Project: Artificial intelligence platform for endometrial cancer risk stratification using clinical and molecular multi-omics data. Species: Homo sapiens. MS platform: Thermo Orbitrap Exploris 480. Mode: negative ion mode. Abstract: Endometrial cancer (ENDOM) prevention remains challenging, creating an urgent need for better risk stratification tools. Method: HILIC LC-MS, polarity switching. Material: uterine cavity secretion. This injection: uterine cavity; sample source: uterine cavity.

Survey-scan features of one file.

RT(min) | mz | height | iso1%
3.19 | 629.224 | 5.2e5 | -
3.19 | 557.457 | 5.0e5 | -
3.19 | 190.051 | 5.0e5 | -
3.19 | 138.031 | 5.0e5 | -
3.19 | 260.114 | 4.9e5 | -
3.19 | 479.278 | 4.9e5 | -
3.19 | 99.926 | 4.8e5 | -
3.19 | 814.498 | 4.4e5 | -
3.19 | 609.473 | 4.1e5 | -
3.19 | 575.467 | 4.0e5 | -
3.19 | 389.269 | 4.0e5 | -
3.19 | 413.254 | 3.8e5 | -
3.19 | 412.941 | 3.6e5 | -
3.19 | 677.246 | 3.6e5 | -
3.19 | 408.156 | 3.6e5 | -
3.19 | 497.289 | 3.3e5 | -
3.19 | 180.991 | 3.3e5 | -
3.19 | 343.044 | 3.1e5 | -
3.19 | 488.314 | 2.7e5 | -
3.20 | 137.987 | 3.3e6 | -
3.20 | 441.308 | 3.0e6 | 23
3.20 | 593.478 | 1.1e6 | -
3.20 | 858.523 | 1.1e6 | 80
3.20 | 300.749 | 1.0e6 | -
3.20 | 505.353 | 1.0e6 | -
3.20 | 112.015 | 9.9e5 | -
3.20 | 245.093 | 9.1e5 | -
3.20 | 447.348 | 8.7e5 | -
3.20 | 216.051 | 8.5e5 | -
3.20 | 175.051 | 8.1e5 | -
3.20 | 205.029 | 7.7e5 | -
3.20 | 117.929 | 7.7e5 | -
3.20 | 311.168 | 7.6e5 | -
3.20 | 553.411 | 7.3e5 | -
3.20 | 195.033 | 4.3e5 | -
3.20 | 168.067 | 4.2e5 | -
3.20 | 449.364 | 4.1e5 | -
3.20 | 199.038 | 4.0e5 | -
3.20 | 607.457 | 3.6e5 | -
3.20 | 316.723 | 3.5e5 | -
3.20 | 549.379 | 3.3e5 | -
3.20 | 345.059 | 3.3e5 | -
3.20 | 409.223 | 3.3e5 | -
3.20 | 577.374 | 2.9e5 | -
3.20 | 713.222 | 2.7e5 | -
3.21 | 313.119 | 1.7e6 | -
3.21 | 97.004 | 1.5e6 | -
3.21 | 123.020 | 1.2e6 | -
3.21 | 479.338 | 1.2e6 | 43
3.21 | 80.917 | 9.1e5 | -
3.21 | 78.919 | 7.8e5 | -
3.21 | 514.307 | 5.3e5 | -
3.21 | 388.065 | 4.9e5 | -
3.21 | 492.595 | 3.3e5 | -
3.21 | 808.510 | 2.9e5 | -
3.21 | 254.138 | 2.7e5 | -
3.22 | 315.175 | 2.8e6 | 15
3.22 | 114.031 | 1.8e6 | -
3.22 | 561.379 | 1.7e6 | -
3.22 | 727.484 | 1.3e6 | 46
3.22 | 286.772 | 1.0e6 | -
3.22 | 302.746 | 6.8e5 | -
3.22 | 642.296 | 5.8e5 | -
3.22 | 377.257 | 5.8e5 | -
3.22 | 116.072 | 5.6e5 | -
3.22 | 160.044 | 5.5e5 | -
3.22 | 95.952 | 5.2e5 | -
3.22 | 272.795 | 4.0e5 | -
3.22 | 556.303 | 3.7e5 | -
3.22 | 200.014 | 2.8e5 | -
3.22 | 476.622 | 2.8e5 | -
3.23 | 343.995 | 2.9e6 | 16
3.23 | 249.044 | 1.2e6 | -
3.23 | 445.332 | 1.0e6 | -
3.23 | 198.840 | 9.3e5 | -
3.23 | 216.034 | 9.2e5 | -
3.23 | 150.887 | 7.8e5 | -
3.23 | 552.274 | 7.3e5 | -
3.23 | 288.769 | 5.1e5 | -
3.23 | 298.752 | 4.6e5 | -
3.23 | 172.025 | 4.0e5 | -
3.23 | 120.020 | 4.0e5 | -
3.23 | 477.262 | 3.7e5 | -
3.23 | 538.247 | 3.4e5 | -
3.23 | 225.052 | 3.0e5 | -
3.23 | 508.372 | 2.7e5 | -
3.24 | 196.843 | 1.4e6 | -
3.24 | 270.798 | 1.1e6 | -
3.24 | 266.804 | 1.1e6 | -
3.24 | 282.778 | 8.4e5 | -
3.24 | 271.999 | 7.5e5 | -
3.24 | 152.884 | 7.1e5 | -
3.24 | 317.114 | 6.4e5 | -
3.24 | 586.232 | 5.7e5 | -
3.24 | 463.237 | 5.1e5 | -
3.24 | 226.816 | 4.2e5 | -
3.24 | 212.839 | 3.8e5 | -
3.24 | 390.081 | 3.7e5 | -
3.24 | 313.202 | 3.5e5 | -
3.25 | 528.273 | 2.5e6 | 27
3.25 | 268.801 | 1.6e6 | -
3.25 | 284.775 | 1.4e6 | -
3.25 | 325.184 | 9.2e5 | -
3.25 | 522.274 | 9.2e5 | -
3.25 | 285.989 | 9.0e5 | -
3.25 | 210.842 | 8.0e5 | -
3.25 | 159.030 | 5.7e5 | -
3.25 | 265.148 | 5.4e5 | -
3.25 | 208.845 | 5.1e5 | -
3.25 | 485.384 | 4.6e5 | -
3.25 | 185.963 | 4.0e5 | -
3.25 | 455.338 | 3.8e5 | -
3.25 | 466.321 | 3.8e5 | -
3.25 | 551.254 | 3.4e5 | -
3.27 | 309.207 | 2.3e6 | 19
3.27 | 229.048 | 7.2e5 | -
3.27 | 573.452 | 6.0e5 | -
3.27 | 285.124 | 6.0e5 | -
3.27 | 339.200 | 4.6e5 | -
3.27 | 417.337 | 3.6e5 | -
3.27 | 391.068 | 3.1e5 | -
3.27 | 152.035 | 3.1e5 | -
3.27 | 187.097 | 2.9e5 | -
3.28 | 163.040 | 3.6e6 | -
3.28 | 160.999 | 1.5e6 | -
3.28 | 273.008 | 8.3e5 | -
3.28 | 229.070 | 8.2e5 | -
3.28 | 261.134 | 8.0e5 | -
3.28 | 119.050 | 7.9e5 | -
3.28 | 487.326 | 7.7e5 | -
3.28 | 86.025 | 7.4e5 | -
3.28 | 506.289 | 5.8e5 | -
3.28 | 162.996 | 5.7e5 | -
3.28 | 96.960 | 5.5e5 | -
3.28 | 584.348 | 2.6e5 | -
3.29 | 135.045 | 2.6e6 | -
3.29 | 421.227 | 1.8e6 | 24
3.29 | 520.257 | 7.0e5 | 45
3.29 | 283.166 | 6.6e5 | -
3.29 | 100.934 | 5.6e5 | -
3.29 | 386.212 | 5.6e5 | -
3.29 | 201.113 | 4.7e5 | -
3.29 | 331.078 | 4.7e5 | -
3.29 | 198.992 | 4.5e5 | -
3.29 | 174.040 | 4.2e5 | -
3.29 | 263.090 | 4.1e5 | -
3.29 | 258.088 | 4.0e5 | -
3.29 | 350.124 | 3.7e5 | -
3.29 | 112.955 | 3.5e5 | -
3.29 | 299.223 | 2.8e5 | -
3.30 | 239.009 | 4.0e6 | 14
3.30 | 130.051 | 1.3e6 | -
3.30 | 185.043 | 1.0e6 | -
3.30 | 235.082 | 9.6e5 | -
3.30 | 239.034 | 6.5e5 | -
3.30 | 448.147 | 4.6e5 | -
3.30 | 256.980 | 4.2e5 | -
3.30 | 231.045 | 3.1e5 | -
3.31 | 157.062 | 1.4e6 | -
3.31 | 254.983 | 1.2e6 | -
3.31 | 771.510 | 6.1e5 | -
3.31 | 357.998 | 5.0e5 | -
3.31 | 224.054 | 4.6e5 | -
3.31 | 321.220 | 3.9e5 | -
3.31 | 164.043 | 3.8e5 | -
3.31 | 151.040 | 2.9e5 | -
3.31 | 174.023 | 2.8e5 | -
3.32 | 449.255 | 3.9e6 | 23
3.32 | 85.029 | 1.9e6 | -
3.32 | 275.104 | 1.6e6 | 16
3.32 | 124.007 | 1.5e6 | -
3.32 | 191.020 | 1.2e6 | -
3.32 | 315.041 | 1.0e6 | -
3.32 | 326.197 | 9.8e5 | -
3.32 | 164.058 | 8.3e5 | -
3.32 | 238.988 | 7.1e5 | -
3.32 | 72.993 | 6.9e5 | -
3.32 | 532.235 | 6.6e5 | -
3.32 | 167.035 | 4.3e5 | -
3.32 | 256.040 | 3.4e5 | -
3.32 | 186.978 | 3.3e5 | -
3.32 | 203.033 | 3.3e5 | -
3.33 | 71.014 | 2.4e6 | -
3.33 | 112.052 | 1.9e6 | -
3.33 | 687.544 | 1.1e6 | 39
3.33 | 253.093 | 6.4e5 | -
3.33 | 513.272 | 5.0e5 | -
3.33 | 534.251 | 5.0e5 | -
3.33 | 193.072 | 4.5e5 | -
3.33 | 99.045 | 3.4e5 | -
3.34 | 254.623 | 3.5e6 | 29
3.34 | 685.529 | 3.0e6 | 38
3.34 | 99.009 | 1.6e6 | -
3.34 | 735.521 | 1.3e6 | 45
3.34 | 100.040 | 7.7e5 | -
3.34 | 214.108 | 6.3e5 | -
3.34 | 258.099 | 4.8e5 | -
3.34 | 215.094 | 4.7e5 | -
3.34 | 357.109 | 3.5e5 | -
3.34 | 88.004 | 3.0e5 | -
